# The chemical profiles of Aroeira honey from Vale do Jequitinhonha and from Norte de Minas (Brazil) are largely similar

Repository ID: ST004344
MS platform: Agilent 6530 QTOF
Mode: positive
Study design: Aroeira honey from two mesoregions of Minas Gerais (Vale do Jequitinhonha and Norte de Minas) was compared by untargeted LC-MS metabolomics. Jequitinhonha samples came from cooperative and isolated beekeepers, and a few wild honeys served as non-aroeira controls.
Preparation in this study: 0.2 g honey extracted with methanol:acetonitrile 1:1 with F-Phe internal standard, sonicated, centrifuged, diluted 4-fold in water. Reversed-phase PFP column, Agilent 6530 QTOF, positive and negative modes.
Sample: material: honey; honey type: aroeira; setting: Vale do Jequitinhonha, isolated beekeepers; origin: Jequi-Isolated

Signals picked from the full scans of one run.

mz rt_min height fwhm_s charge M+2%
147.984 9.36 3.2e3 5 - -
385.051 9.36 2.9e3 5 - -
204.011 9.36 2.7e3 4 - -
316.975 9.36 2.6e3 5 - -
379.102 9.36 2.4e3 5 - -
175.007 9.36 2.3e3 4 - -
244.046 9.36 1.9e3 5 - -
172.062 9.36 1.7e3 4 - -
629.062 9.36 1.6e3 3 - -
105.044 9.36 1.6e3 7 - -
160.075 9.36 1.4e3 9 - -
137.055 9.36 1.3e3 6 - -
346.091 9.36 1.3e3 7 - -
313.121 9.36 1.2e3 22 - -
119.085 9.36 1.2e3 12 - -
165.126 9.36 1.2e3 3 - -
250.028 9.36 1.2e3 5 - -
405.046 9.36 1.2e3 4 - -
265.102 9.36 1.1e3 5 - -
215.079 9.36 1.1e3 6 - -
825.067 9.36 1.1e3 3 - -
421.021 9.37 4.1e3 4 - -
251.015 9.37 3.5e3 7 - -
207.138 9.37 3.5e3 4 - -
153.029 9.37 3.4e3 5 - -
329.172 9.37 2.4e3 11 - -
327.054 9.37 1.8e3 4 - -
275.994 9.37 1.8e3 5 - -
123.045 9.37 1.8e3 6 - -
383.062 9.37 1.8e3 4 - -
317.114 9.37 1.7e3 9 - -
623.046 9.37 1.7e3 4 - -
358.155 9.37 1.6e3 2 - -
110.071 9.37 1.5e3 3 - -
111.044 9.37 1.5e3 8 - -
300.996 9.37 1.3e3 5 - -
587.076 9.37 1.2e3 4 - -
395.072 9.37 1.1e3 4 - -
283.067 9.37 1.1e3 3 - -
352.106 9.37 1.1e3 9 - -
418.244 9.38 2.3e3 4 - -
315.156 9.38 1.9e3 38 - -
393.296 9.38 1.9e3 13 - -
177.993 9.38 1.8e3 4 - -
149.095 9.38 1.8e3 4 - -
163.978 9.38 1.6e3 4 - -
263.126 9.38 1.6e3 3 - -
279.019 9.38 1.5e3 6 - -
105.040 9.38 1.4e3 8 - -
611.208 9.38 1.2e3 3 - -
207.031 9.38 1.2e3 14 - -
255.114 9.38 1.1e3 8 - -
373.183 9.39 4.7e3 5 1 -
371.167 9.39 3.4e3 5 - -
123.081 9.39 2.2e3 7 - -
229.098 9.39 2.1e3 3 - -
403.155 9.39 1.8e3 5 - -
375.157 9.39 1.2e3 16 - -
343.136 9.40 1.9e3 4 - -
445.155 9.40 1.5e3 5 - -
375.163 9.40 1.2e3 3 - -
463.172 9.41 4.1e3 15 1 -
371.229 9.41 3.9e3 5 - -
388.255 9.41 2.7e3 4 - -
139.075 9.41 1.5e3 21 - -
129.102 9.41 1.7e3 18 - -
464.171 9.41 1.1e3 10 - -
347.087 9.42 1.8e3 9 - -
126.967 9.42 1.4e3 16 - -
267.063 9.42 1.3e3 14 - -
479.165 9.42 1.3e3 2 - -
335.161 9.43 1.9e3 8 - -
242.119 9.43 1.4e3 5 - -
122.068 9.43 1.1e3 6 - -
215.126 9.44 4.7e3 19 - -
270.087 9.44 1.8e3 3 - -
257.129 9.44 1.4e3 8 - -
201.124 9.44 1.3e3 17 - -
367.129 9.44 1.1e3 6 - -
269.129 9.47 3.5e3 4 - -
166.086 9.47 1.7e3 5 - -
197.012 9.47 1.3e3 4 - -
305.151 9.47 2.1e3 7 - -
283.165 9.47 1.4e3 3 - -
317.110 9.47 1.2e3 3 - -
223.099 9.47 1.1e3 4 - -
267.122 9.48 1.7e3 10 - -
382.146 9.48 1.3e3 8 - -
407.188 9.49 2.8e3 5 1 -
411.158 9.49 2.3e3 5 - -
335.157 9.49 1.5e3 5 - -
267.118 9.50 2.2e3 5 - -
148.039 9.50 1.7e3 11 - -
109.073 9.50 1.5e3 5 - -
105.035 9.50 1.5e3 20 - -
127.037 9.50 1.3e3 3 - -
367.078 9.51 1.3e3 5 - -
267.064 9.51 1.2e3 7 - -
188.070 9.52 2.4e3 6 - -
307.079 9.52 2.0e3 7 - -
245.131 9.52 1.6e3 4 - -
476.181 9.52 4.9e3 5 1 11
337.090 9.52 4.0e3 7 - -
311.112 9.52 2.0e3 4 - -
186.148 9.52 1.4e3 20 - -
279.157 9.52 1.3e3 14 - -
441.803 9.52 1.2e3 12 - -
485.164 9.52 1.1e3 8 - -
203.081 9.52 1.1e3 5 - -
216.126 9.52 1.1e3 11 - -
352.109 9.53 2.5e3 8 - -
233.131 9.53 1.7e3 8 - -
347.127 9.54 3.1e3 5 - -
261.128 9.54 1.7e3 20 - -
128.071 9.54 1.6e3 5 - -
297.097 9.54 1.1e3 6 - -
243.113 9.55 2.5e3 4 - -
329.171 9.55 1.6e3 15 - -
331.129 9.55 1.3e3 8 - -
265.025 9.55 1.3e3 14 - -
152.903 9.55 1.2e3 17 - -
127.074 9.55 1.2e3 8 - -
158.154 9.55 1.2e3 22 - -
217.105 9.55 1.1e3 8 - -
285.120 9.56 2.0e3 15 - -
179.070 9.56 1.8e3 15 - -
160.076 9.56 1.6e3 10 - -
110.070 9.56 1.4e3 13 - -
403.154 9.56 1.2e3 9 - -
120.045 9.57 3.1e3 6 - -
421.167 9.57 1.5e3 4 - -
356.160 9.57 1.5e3 4 - -
116.050 9.57 2.6e3 4 - -
321.096 9.57 2.3e3 4 - -
162.056 9.57 1.8e3 5 - -
389.177 9.57 1.4e3 5 - -
439.186 9.57 1.3e3 8 - -
150.113 9.57 1.2e3 6 - -
209.080 9.57 1.1e3 8 - -
136.075 9.57 1.1e3 15 - -
172.040 9.58 1.8e3 5 - -
195.089 9.58 1.5e3 10 - -
273.122 9.58 1.4e3 4 - -
266.137 9.59 1.4e3 5 - -
377.122 9.59 1.2e3 6 - -
159.092 9.60 5.0e3 4 - -
200.108 9.60 2.9e3 4 - -
394.138 9.60 2.9e3 4 1 -
427.185 9.60 1.9e3 6 - -
361.126 9.60 1.8e3 7 - -
132.080 9.60 1.8e3 6 - -
132.044 9.60 1.5e3 9 - -
117.057 9.60 1.1e3 7 - -
254.118 9.60 1.1e3 4 - -
260.092 9.61 3.2e3 5 - -
128.049 9.61 2.3e3 4 - -
143.072 9.61 2.0e3 4 - -
258.114 9.61 1.7e3 5 - -
161.067 9.61 1.6e3 9 - -
297.237 9.61 1.4e3 4 - -
356.166 9.61 1.1e3 6 - -
158.096 9.62 3.2e3 6 - -
319.173 9.62 2.5e3 4 - -
230.013 9.62 2.3e3 3 - -
123.081 9.62 2.0e3 11 - -
360.135 9.62 1.3e3 5 - -
409.183 9.63 4.6e3 4 1 -
441.800 9.63 1.4e3 5 - -
118.066 9.63 1.3e3 9 - -
339.141 9.63 1.2e3 9 - -
349.182 9.63 1.1e3 30 - -
459.200 9.63 1.1e3 5 - -
138.963 9.63 1.1e3 9 - -
350.112 9.63 1.5e3 4 - -
311.112 9.63 1.4e3 4 - -
185.109 9.63 1.3e3 6 - -
305.158 9.63 1.3e3 8 - -
336.107 9.63 1.2e3 10 - -
124.039 9.63 1.1e3 6 - -
199.122 9.64 1.5e3 3 - -
214.180 9.64 1.4e3 7 - -
201.122 9.64 1.3e3 4 - -
351.152 9.64 1.1e3 5 - -
293.102 9.64 1.1e3 5 - -
289.162 9.65 4.6e3 7 1 -
120.080 9.65 4.2e3 6 - -
334.221 9.65 2.2e3 5 - -
215.128 9.65 2.0e3 8 - -
353.111 9.65 1.2e3 4 - -
425.192 9.65 1.2e3 4 - -
303.134 9.66 2.9e3 4 - -
166.086 9.66 1.5e3 4 - -
367.130 9.67 1.9e3 8 - -
267.114 9.68 2.7e3 10 - -
245.130 9.68 2.6e3 5 - -
195.065 9.68 4.1e3 4 - -
263.119 9.68 2.3e3 5 - -
331.104 9.68 2.0e3 5 - -
158.099 9.68 1.2e3 3 - -
115.054 9.69 3.0e3 5 - -
164.070 9.69 1.8e3 3 - -
168.069 9.70 1.4e3 5 - -
315.106 9.70 1.4e3 4 - -
142.065 9.71 1.8e3 5 - -
123.044 9.72 2.7e3 5 - -
141.058 9.72 1.4e3 4 - -
141.003 9.72 1.1e3 10 - -
340.257 9.73 1.1e3 6 - -
144.102 9.73 1.1e3 32 - -
345.150 9.74 2.2e3 5 1 -
211.130 9.74 1.7e3 7 - -
209.115 9.74 2.9e3 5 - -
271.087 9.74 2.1e3 5 - -
265.144 9.75 2.1e3 3 - -
289.123 9.75 1.3e3 9 - -
331.128 9.75 1.3e3 10 - -
123.080 9.75 1.2e3 9 - -
271.110 9.75 1.1e3 7 - -
284.111 9.76 4.8e3 42 - -
305.137 9.76 2.3e3 3 - -
265.141 9.76 1.4e3 6 - -
253.103 9.77 3.2e3 4 - -
112.955 9.77 1.5e3 37 - -
171.055 9.78 2.4e3 5 - -
533.220 9.78 1.7e3 5 - -
123.117 9.78 1.5e3 5 - -
279.155 9.78 1.2e3 12 - -
265.025 9.78 1.2e3 8 - -
415.254 9.79 4.2e3 4 1 -
160.076 9.79 2.6e3 4 - -
129.104 9.79 1.4e3 7 - -
217.104 9.79 1.2e3 5 - -
453.207 9.79 1.1e3 4 - -
432.280 9.79 3.9e3 4 - -
311.113 9.79 3.1e3 6 - -
433.139 9.79 1.5e3 4 - -
273.183 9.79 1.2e3 8 - -
195.091 9.80 4.7e3 5 - -
309.160 9.80 4.2e3 4 - -
367.077 9.80 3.3e3 6 1 -
293.102 9.80 1.5e3 6 - -
382.147 9.80 1.5e3 51 - -
265.098 9.80 1.1e3 12 - -
183.091 9.81 1.8e3 5 - -
310.163 9.81 1.6e3 5 - -
167.069 9.81 1.3e3 8 - -
285.121 9.81 1.3e3 10 - -
165.127 9.81 1.2e3 5 - -
324.133 9.82 3.2e3 3 - -
455.218 9.82 2.3e3 5 - -
211.088 9.82 1.4e3 15 - -
128.106 9.82 1.1e3 13 - -
225.103 9.83 2.1e3 7 - -
153.136 9.83 1.2e3 16 - -
237.107 9.83 1.1e3 7 - -
239.085 9.84 1.4e3 15 - -
501.148 9.84 1.1e3 4 - -
493.197 9.84 2.3e3 3 - -
129.102 9.84 2.0e3 17 - -
353.160 9.84 1.7e3 3 - -
335.098 9.84 1.4e3 6 - -
111.089 9.84 1.2e3 9 - -
269.092 9.85 2.4e3 4 - -
336.106 9.85 2.1e3 5 - -
323.108 9.85 1.4e3 6 - -
434.168 9.85 1.1e3 5 - -
273.122 9.86 4.3e3 4 - -
128.070 9.86 2.3e3 4 - -
244.941 9.86 2.0e3 31 - -
451.214 9.86 2.0e3 4 - -
285.160 9.86 1.8e3 5 - -
158.097 9.86 1.3e3 5 - -
293.125 9.86 1.1e3 5 - -
361.117 9.87 2.9e3 4 1 -
335.102 9.87 1.8e3 18 - -
207.033 9.87 1.4e3 16 - -
379.097 9.87 1.1e3 5 - -
513.159 9.88 3.4e3 4 - -
227.119 9.88 2.3e3 4 - -
297.239 9.88 2.2e3 11 - -
204.138 9.88 1.9e3 4 - -
250.142 9.88 1.7e3 5 - -
150.112 9.88 1.4e3 12 - -
307.115 9.90 1.8e3 4 - -
308.116 9.90 1.5e3 7 - -
172.039 9.90 2.6e3 5 - -
188.068 9.90 2.2e3 4 - -
149.096 9.91 4.3e3 5 - -
131.084 9.91 3.4e3 6 - -
191.106 9.91 3.1e3 5 - -
375.119 9.91 2.3e3 7 - -
349.101 9.91 2.2e3 23 - -
145.101 9.91 1.6e3 6 - -
153.053 9.91 1.6e3 6 - -
132.084 9.91 1.3e3 5 - -
153.090 9.91 1.2e3 8 - -
135.044 9.92 4.8e3 12 - -
500.146 9.92 2.5e3 5 1 -
142.122 9.92 2.1e3 7 - -
355.191 9.92 1.5e3 3 - -
297.098 9.92 1.5e3 4 - -
163.114 9.92 1.5e3 8 - -
251.089 9.92 1.3e3 5 - -
233.136 9.92 1.3e3 12 - -
152.983 9.92 1.2e3 18 - -
217.101 9.92 1.1e3 5 - -
395.161 9.92 1.1e3 4 - -
170.116 9.92 1.1e3 3 - -
188.071 9.93 1.8e3 6 - -
311.135 9.93 1.6e3 5 - -
167.107 9.93 1.5e3 6 - -
201.122 9.93 1.3e3 7 - -
141.958 9.93 1.2e3 23 - -
116.069 9.93 1.2e3 11 - -
304.176 9.94 3.2e3 4 - -
518.164 9.94 2.0e3 6 1 -
149.057 9.94 2.0e3 6 - -
133.927 9.94 1.8e3 28 - -
547.201 9.94 1.5e3 6 - -
210.117 9.94 1.5e3 6 - -
109.074 9.94 1.4e3 11 - -
126.967 9.94 1.3e3 25 - -
215.127 9.95 1.7e3 18 - -
212.083 9.95 1.4e3 4 - -
465.194 9.95 1.2e3 5 - -
369.146 9.95 1.2e3 3 - -
271.088 9.95 1.1e3 7 - -
315.142 9.95 3.0e3 5 - -
311.140 9.95 1.7e3 5 - -
352.212 9.95 1.6e3 5 - -
265.097 9.95 1.5e3 6 - -
304.080 9.95 1.3e3 3 - -
360.105 9.96 3.5e3 5 - -
289.123 9.96 1.3e3 4 - -
261.043 9.96 1.3e3 8 - -
125.096 9.96 1.3e3 6 - -
476.182 9.96 1.2e3 5 - -
186.147 9.96 1.2e3 33 - -
152.904 9.96 1.1e3 5 - -
111.043 9.96 1.1e3 26 - -
267.115 9.97 2.6e3 7 - -
367.069 9.97 1.7e3 6 - -
110.069 9.97 1.1e3 8 - -
287.139 9.97 1.1e3 11 - -
324.123 9.98 4.7e3 5 1 -
347.120 9.98 2.3e3 13 - -
109.101 9.98 2.2e3 8 - -
365.105 9.98 1.3e3 7 - -
521.257 9.98 1.3e3 4 - -
289.162 9.98 1.1e3 10 - -
158.060 9.99 4.6e3 5 - -
215.082 9.99 2.2e3 6 - -
160.074 9.99 1.8e3 7 - -
391.155 9.99 1.5e3 5 - -
330.129 9.99 1.5e3 3 - -
384.154 10.00 2.2e3 6 1 -
159.065 10.00 1.7e3 3 - -
221.117 10.00 1.2e3 8 - -
120.907 10.00 1.1e3 12 - -
158.095 10.01 2.4e3 5 - -
399.155 10.01 2.1e3 5 - -
346.154 10.01 2.1e3 6 - -
170.995 10.01 1.3e3 42 - -
194.116 10.01 1.2e3 4 - -
146.059 10.02 3.4e3 5 - -
105.034 10.02 1.1e3 26 - -
393.107 10.03 4.1e3 4 - -
371.124 10.03 1.9e3 5 - -
353.152 10.03 1.6e3 7 - -
150.112 10.03 1.3e3 3 - -
198.053 10.03 1.2e3 6 - -
289.128 10.03 1.1e3 4 - -
136.046 10.03 1.1e3 5 - -
285.125 10.03 1.1e3 5 - -
131.067 10.03 1.1e3 10 - -
123.099 10.04 3.1e3 27 - -
347.122 10.04 2.4e3 10 - -
265.023 10.04 1.6e3 6 - -
373.039 10.04 1.5e3 4 - -
136.112 10.04 1.4e3 15 - -
273.181 10.04 1.2e3 7 - -
119.086 10.04 1.1e3 22 - -
273.124 10.04 1.1e3 16 - -
358.154 10.05 1.5e3 6 - -
259.152 10.05 1.2e3 5 - -
237.107 10.05 1.1e3 3 - -
127.038 10.06 3.7e3 6 - -
137.059 10.06 1.9e3 17 - -
195.091 10.06 1.8e3 6 - -
133.100 10.06 1.6e3 2 - -
192.041 10.06 1.6e3 4 - -
230.078 10.06 1.6e3 9 - -
126.949 10.06 1.1e3 28 - -
351.168 10.06 4.9e3 4 1 -
151.075 10.06 3.1e3 4 - -
119.049 10.06 2.6e3 4 - -
233.078 10.06 1.6e3 5 - -
245.078 10.06 1.6e3 11 - -
273.092 10.06 1.1e3 6 - -
211.095 10.07 2.9e3 4 - -
